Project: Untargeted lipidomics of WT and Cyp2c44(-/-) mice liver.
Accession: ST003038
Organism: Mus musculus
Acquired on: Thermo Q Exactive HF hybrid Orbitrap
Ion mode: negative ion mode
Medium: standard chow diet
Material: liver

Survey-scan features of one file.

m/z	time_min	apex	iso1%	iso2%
387.1305	1.49	8.7e5	-	-
231.0876	1.49	8.0e5	-	-
241.0722	1.49	6.7e5	-	-
293.0803	1.49	6.6e5	-	-
311.1151	1.49	6.3e5	-	-
291.0646	1.49	6.3e5	-	-
213.0772	1.49	6.1e5	-	-
417.1422	1.49	6.1e5	-	-
233.1033	1.49	5.6e5	-	-
319.1047	1.49	5.1e5	-	-
461.1674	1.49	5.0e5	-	-
321.1561	1.49	4.9e5	-	-
385.1134	1.49	4.8e5	-	-
373.1149	1.49	4.8e5	-	-
379.1625	1.49	4.5e5	-	-
321.1924	1.49	4.5e5	-	-
229.0719	1.49	4.4e5	-	-
283.0835	1.49	4.3e5	-	-
407.1572	1.49	4.3e5	-	-
247.1189	1.49	4.2e5	-	-
369.1196	1.49	3.8e5	-	-
261.1344	1.49	3.8e5	-	-
415.1249	1.49	3.7e5	-	-
363.1319	1.49	3.7e5	-	-
377.1827	1.51	1.5e6	16	-
371.1719	1.51	1.5e6	20	-
327.1458	1.51	1.5e6	-	-
429.1772	1.51	1.5e6	27	-
363.1673	1.51	1.4e6	-	-
377.1467	1.51	1.4e6	-	-
473.2033	1.51	1.4e6	28	-
335.1360	1.51	1.4e6	-	-
433.1728	1.51	1.4e6	-	-
487.2188	1.51	1.3e6	25	-
405.2139	1.51	1.3e6	21	-
449.2043	1.51	1.3e6	-	-
287.1505	1.51	1.3e6	-	-
331.1771	1.51	1.3e6	-	-
435.2244	1.51	1.3e6	23	-
449.2404	1.51	1.3e6	22	-
415.1621	1.51	1.3e6	22	-
285.1349	1.51	1.3e6	-	-
303.1457	1.51	1.3e6	-	-
399.1667	1.51	1.3e6	-	-
407.1939	1.51	1.3e6	-	-
385.1513	1.51	1.2e6	-	-
421.2095	1.51	1.2e6	-	-
229.1083	1.51	1.2e6	-	-
349.1516	1.51	1.2e6	-	-
459.1880	1.51	1.2e6	23	-
371.1356	1.51	1.1e6	-	-
401.1460	1.51	1.1e6	-	-
503.2147	1.51	1.1e6	25	-
489.1989	1.51	1.0e6	24	-
269.1033	1.51	1.0e6	-	-
243.1239	1.51	1.0e6	-	-
487.1824	1.51	1.0e6	-	-
343.1769	1.51	9.9e5	-	-
341.1250	1.51	9.8e5	-	-
393.1784	1.51	9.2e5	-	-
485.2025	1.51	9.2e5	-	-
297.0989	1.51	8.9e5	-	-
369.1564	1.51	8.8e5	-	-
339.1458	1.51	8.8e5	-	-
325.1303	1.51	8.3e5	-	-
389.2191	1.51	8.1e5	-	-
349.1875	1.51	8.0e5	-	-
463.2562	1.51	7.9e5	-	-
477.1989	1.51	7.9e5	-	-
317.1975	1.51	7.8e5	-	-
475.1827	1.51	7.7e5	-	-
333.1927	1.51	7.3e5	-	-
427.1612	1.51	7.0e5	-	-
225.0771	1.51	6.9e5	-	-
419.1579	1.51	6.9e5	-	-
327.1097	1.51	6.8e5	-	-
457.1718	1.51	6.8e5	-	-
429.1400	1.51	6.7e5	-	-
335.1720	1.51	6.6e5	-	-
545.2244	1.51	6.5e5	-	-
559.2392	1.51	6.4e5	-	-
443.1560	1.51	6.4e5	-	-
413.1459	1.51	6.4e5	-	-
259.1552	1.51	6.2e5	-	-
421.1730	1.51	6.0e5	-	-
421.2453	1.51	5.8e5	-	-
313.1666	1.51	5.7e5	-	-
371.2083	1.51	5.6e5	-	-
535.2408	1.51	5.6e5	-	-
237.0771	1.51	5.6e5	-	-
351.0860	1.51	5.5e5	-	-
343.1042	1.51	5.5e5	-	-
451.2201	1.51	5.4e5	-	-
407.2297	1.51	5.4e5	-	-
437.2035	1.51	5.3e5	-	-
479.2146	1.51	5.3e5	-	-
383.1352	1.51	5.2e5	-	-
379.1986	1.51	5.2e5	-	-
411.1664	1.51	5.1e5	-	-
391.2348	1.51	4.8e5	-	-
471.2412	1.51	4.7e5	-	-
399.1299	1.51	4.7e5	-	-
495.2454	1.51	4.7e5	-	-
277.1299	1.51	4.6e5	-	-
473.1666	1.51	4.6e5	-	-
313.0941	1.51	4.5e5	-	-
529.1932	1.51	4.3e5	-	-
507.2086	1.51	4.1e5	-	-
513.1967	1.51	4.1e5	-	-
519.2093	1.51	4.0e5	-	-
469.1704	1.51	3.9e5	-	-
353.1244	1.51	3.9e5	-	-
499.1814	1.51	3.8e5	-	-
455.1554	1.51	3.8e5	-	-
485.1658	1.51	3.7e5	-	-
463.1831	1.51	3.6e5	-	-
505.1939	1.51	3.6e5	-	-
451.1786	1.51	3.4e5	-	-
441.1396	1.51	3.2e5	-	-
587.2344	1.51	3.2e5	-	-
561.2188	1.51	3.1e5	-	-
267.0876	1.51	3.1e5	-	-
309.1120	1.51	3.1e5	-	-
307.1409	1.51	3.0e5	-	-
503.1780	1.51	3.0e5	-	-
379.2347	1.51	2.7e5	-	-
363.0858	1.51	2.6e5	-	-
429.2138	1.53	1.4e6	23	-
443.1931	1.53	1.3e6	21	-
457.2087	1.53	1.3e6	25	-
385.1878	1.53	1.3e6	-	-
533.2616	1.53	1.2e6	-	-
503.2506	1.53	1.2e6	-	-
419.2295	1.53	1.2e6	24	-
505.2306	1.53	1.1e6	25	-
491.2145	1.53	1.1e6	23	-
501.2346	1.53	1.1e6	29	-
297.1352	1.53	1.1e6	-	-
493.2300	1.53	1.0e6	30	-
547.2925	1.53	1.0e6	-	-
475.2555	1.53	9.5e5	-	-
355.1411	1.53	9.4e5	-	-
515.2497	1.53	9.0e5	-	-
281.1027	1.53	9.0e5	-	-
341.1614	1.53	8.8e5	-	-
529.2289	1.53	8.6e5	-	-
547.2406	1.53	8.5e5	35	-
465.2349	1.53	8.3e5	-	-
365.1824	1.53	8.2e5	-	-
471.1870	1.53	8.2e5	-	-
427.1982	1.53	8.1e5	-	-
515.2139	1.53	7.9e5	-	-
507.2457	1.53	7.7e5	-	-
255.1241	1.53	7.4e5	-	-
543.2443	1.53	7.3e5	-	-
507.2814	1.53	7.2e5	-	-
301.1665	1.53	7.2e5	-	-
491.2865	1.53	7.2e5	-	-
479.2509	1.53	6.9e5	-	-
499.2183	1.53	6.9e5	-	-
383.1721	1.53	6.9e5	-	-
561.2550	1.53	6.9e5	-	-
501.1983	1.53	6.8e5	-	-
321.0753	1.53	6.6e5	-	-
231.1240	1.53	6.5e5	-	-
441.1769	1.53	6.5e5	-	-
603.3021	1.53	6.4e5	-	-
261.0981	1.53	6.3e5	-	-
563.2700	1.53	6.3e5	-	-
573.2548	1.53	6.2e5	-	-
295.1196	1.53	6.1e5	-	-
371.1886	1.53	6.1e5	-	-
533.2252	1.53	6.0e5	-	-
551.2718	1.53	5.6e5	-	-
319.1768	1.53	5.6e5	-	-
469.2070	1.53	5.4e5	-	-
523.2763	1.53	5.3e5	-	-
291.1455	1.53	5.3e5	-	-
447.2609	1.53	4.9e5	-	-
527.2121	1.53	4.8e5	-	-
531.2097	1.53	4.8e5	-	-
397.1506	1.53	4.7e5	-	-
533.2955	1.53	4.7e5	-	-
541.2281	1.53	4.5e5	-	-
589.2499	1.53	4.3e5	-	-
245.1396	1.53	4.2e5	-	-
379.1170	1.53	4.2e5	-	-
521.2251	1.53	4.2e5	-	-
565.2861	1.53	4.1e5	-	-
309.1354	1.53	4.1e5	-	-
585.2538	1.53	4.1e5	-	-
571.2385	1.53	4.0e5	-	-
517.1940	1.53	4.0e5	-	-
557.2224	1.53	3.9e5	-	-
543.2084	1.53	3.8e5	-	-
577.3235	1.53	3.8e5	-	-
593.2820	1.53	3.8e5	-	-
555.2432	1.53	3.7e5	-	-
425.1826	1.53	3.7e5	-	-
453.2136	1.53	3.7e5	-	-
429.2308	1.53	3.6e5	-	-
483.1849	1.53	3.6e5	-	-
203.0928	1.53	3.6e5	-	-
333.0754	1.53	3.4e5	-	-
281.1400	1.53	3.4e5	-	-
303.1821	1.53	3.4e5	-	-
521.2956	1.53	3.4e5	-	-
563.2344	1.53	3.4e5	-	-
459.1510	1.53	3.3e5	-	-
367.1397	1.53	3.3e5	-	-
565.3233	1.53	3.3e5	-	-
495.2811	1.53	3.2e5	-	-
601.2499	1.53	3.2e5	-	-
497.2017	1.53	3.1e5	-	-
209.0822	1.53	3.0e5	-	-
423.1873	1.53	2.9e5	-	-
471.1499	1.53	2.9e5	-	-
337.1302	1.53	2.7e5	-	-
539.2707	1.53	2.7e5	-	-
433.2448	1.55	1.3e6	25	-
363.2033	1.55	1.3e6	-	-
491.2508	1.55	1.2e6	26	-
471.2239	1.55	1.2e6	28	-
299.1508	1.55	1.2e6	-	-
531.2452	1.55	1.2e6	31	-
517.2297	1.55	1.2e6	25	-
413.1826	1.55	1.0e6	-	-
455.1924	1.55	9.7e5	-	-
357.1927	1.55	8.5e5	-	-
545.2589	1.55	8.5e5	-	-
549.2564	1.55	8.5e5	-	-
519.2814	1.55	8.4e5	-	-
485.2393	1.55	8.3e5	-	-
487.2551	1.55	8.0e5	31	-
257.1397	1.55	7.7e5	-	-
377.2190	1.55	7.2e5	-	-
589.2865	1.55	7.1e5	-	-
561.2918	1.55	7.0e5	-	-
437.2399	1.55	6.8e5	-	-
355.1773	1.55	6.2e5	-	-
605.2817	1.55	6.0e5	-	-
351.1217	1.55	5.8e5	-	-
311.1511	1.55	5.6e5	-	-
509.2604	1.55	5.2e5	-	-
307.0961	1.55	5.2e5	-	-
481.2293	1.55	5.1e5	-	-
503.2860	1.55	4.9e5	-	-
591.2659	1.55	4.8e5	-	-
645.3132	1.55	4.7e5	-	-
541.2660	1.55	4.3e5	-	-
527.2488	1.55	4.0e5	-	-
599.2694	1.55	3.8e5	-	-
577.2499	1.55	3.6e5	-	-
661.3087	1.55	3.6e5	-	-
621.3137	1.55	3.4e5	-	-
565.2492	1.55	3.3e5	-	-
474.2434	1.55	3.3e5	-	-
643.2976	1.55	3.2e5	-	-
523.2379	1.55	3.2e5	-	-
629.2819	1.55	3.2e5	-	-
647.2923	1.55	3.1e5	-	-
381.1575	1.55	3.1e5	-	-
271.1555	1.55	2.9e5	-	-
323.0908	1.55	2.8e5	-	-
279.1243	1.55	2.7e5	-	-
439.2179	1.55	2.7e5	-	-
519.2458	1.56	1.1e6	27	-
529.2642	1.56	7.9e5	-	-
415.2346	1.56	7.8e5	-	-
397.1876	1.56	7.4e5	-	-
531.2804	1.56	7.4e5	-	-
393.2143	1.56	6.8e5	-	-
577.2870	1.56	6.4e5	-	-
557.2586	1.56	6.3e5	-	-
513.2329	1.56	6.3e5	-	-
423.2246	1.56	6.2e5	-	-
267.1240	1.56	6.1e5	-	-
573.2907	1.56	6.0e5	-	-
575.3077	1.56	5.9e5	-	-
571.2748	1.56	5.8e5	-	-
289.1662	1.56	5.7e5	-	-
617.2817	1.56	5.4e5	-	-
601.2857	1.56	5.3e5	-	-
501.2703	1.56	5.0e5	-	-
543.2811	1.56	4.5e5	-	-
585.2902	1.56	4.2e5	-	-
619.3338	1.56	4.1e5	-	-
589.3235	1.56	4.0e5	-	-
297.1136	1.56	3.7e5	-	-
663.3240	1.56	3.5e5	-	-
613.2848	1.56	3.5e5	-	-
649.3084	1.56	3.4e5	-	-
607.3340	1.56	3.3e5	-	-
349.1059	1.56	3.3e5	-	-
649.3448	1.56	3.3e5	-	-
363.1219	1.56	3.2e5	-	-
601.3225	1.56	3.2e5	-	-
629.3180	1.56	3.1e5	-	-
557.2957	1.56	2.9e5	-	-
619.2621	1.56	2.7e5	-	-
579.2652	1.56	2.6e5	-	-
467.1906	1.56	2.5e5	-	-
576.2732	1.56	2.3e5	-	-
493.2662	1.58	8.3e5	-	-
587.2698	1.58	5.6e5	-	-
603.2658	1.58	5.6e5	-	-
345.1926	1.58	4.8e5	-	-
619.2973	1.58	4.7e5	-	-
587.3061	1.58	4.6e5	-	-
631.2978	1.58	4.4e5	-	-
617.3184	1.58	4.3e5	-	-
615.2654	1.58	4.0e5	-	-
661.3450	1.58	3.8e5	-	-
393.1328	1.58	3.6e5	-	-
395.1488	1.58	3.4e5	-	-
659.3292	1.58	3.3e5	-	-
504.2544	1.58	3.2e5	-	-
235.0978	1.58	3.2e5	-	-
575.2344	1.58	3.1e5	-	-
335.0909	1.58	3.1e5	-	-
337.1064	1.58	3.1e5	-	-
599.3068	1.58	2.8e5	-	-
657.3138	1.58	2.8e5	-	-
663.3606	1.58	2.6e5	-	-
347.1871	1.60	1.0e6	-	-
559.2753	1.60	7.3e5	-	-
591.3027	1.60	6.2e5	-	-
229.1448	1.60	5.1e5	-	-
365.1015	1.60	5.0e5	-	-
353.1617	1.60	4.9e5	-	-
607.2976	1.60	4.8e5	-	-
269.1398	1.60	4.8e5	-	-
451.2560	1.60	4.6e5	-	-
615.3015	1.60	4.5e5	-	-
647.3289	1.60	4.1e5	-	-
365.1371	1.60	4.1e5	-	-
509.2234	1.60	4.1e5	-	-
499.2552	1.60	4.0e5	-	-
425.1598	1.60	3.6e5	-	-
675.3240	1.60	3.4e5	-	-
469.2443	1.60	3.3e5	-	-
397.1645	1.60	3.2e5	-	-
407.1483	1.60	3.2e5	-	-
395.1718	1.60	3.0e5	-	-
609.3141	1.60	2.7e5	-	-
463.2198	1.62	1.3e6	25	-
521.2611	1.62	1.2e6	30	-
473.2397	1.62	1.1e6	-	-
517.2656	1.62	9.2e5	-	-
477.2711	1.62	8.9e5	-	-
393.2295	1.62	7.8e5	-	-
575.2711	1.62	7.4e5	-	-
409.1642	1.62	7.0e5	-	-
435.2607	1.62	6.4e5	-	-
537.2560	1.62	6.4e5	-	-
411.2034	1.62	5.3e5	-	-
551.3079	1.62	5.3e5	-	-
441.2137	1.62	5.1e5	-	-
633.3133	1.62	4.7e5	-	-
605.3185	1.62	4.7e5	-	-
473.2759	1.62	4.5e5	-	-
227.1293	1.62	4.2e5	-	-
593.3187	1.62	4.1e5	-	-
483.2240	1.62	3.9e5	-	-
635.3290	1.62	3.6e5	-	-
631.3333	1.62	3.2e5	-	-
621.3490	1.62	3.2e5	-	-
534.2634	1.62	3.2e5	-	-
421.1646	1.62	3.0e5	-	-
637.3449	1.62	2.9e5	-	-
689.3398	1.62	2.7e5	-	-
550.2556	1.62	2.5e5	-	-
603.3391	1.62	2.2e5	-	-
223.0979	1.64	1.2e6	-	-
399.2034	1.64	9.2e5	-	-
401.2189	1.64	9.0e5	-	-
579.3026	1.64	6.2e5	31	-
547.2756	1.64	5.8e5	-	-
549.2914	1.64	5.7e5	-	-
455.2293	1.64	5.5e5	-	-
283.1556	1.64	4.8e5	-	-
347.2080	1.64	4.8e5	-	-
225.1136	1.64	4.7e5	-	-
595.2975	1.64	4.2e5	-	-
369.1927	1.64	4.1e5	-	-
567.3019	1.64	3.9e5	-	-
381.1929	1.64	3.9e5	-	-
361.2240	1.64	3.6e5	-	-
439.1974	1.64	3.3e5	-	-
423.1807	1.64	3.0e5	-	-
437.1597	1.64	2.9e5	-	-
535.2769	1.66	8.6e5	-	-
443.2295	1.66	8.4e5	-	-
359.2084	1.66	6.5e5	-	-
459.2610	1.66	4.5e5	-	-
461.2766	1.66	4.0e5	-	-
243.1603	1.66	3.8e5	-	-
437.2189	1.66	3.5e5	-	-
537.2920	1.66	3.3e5	-	-
425.2192	1.66	3.2e5	-	-
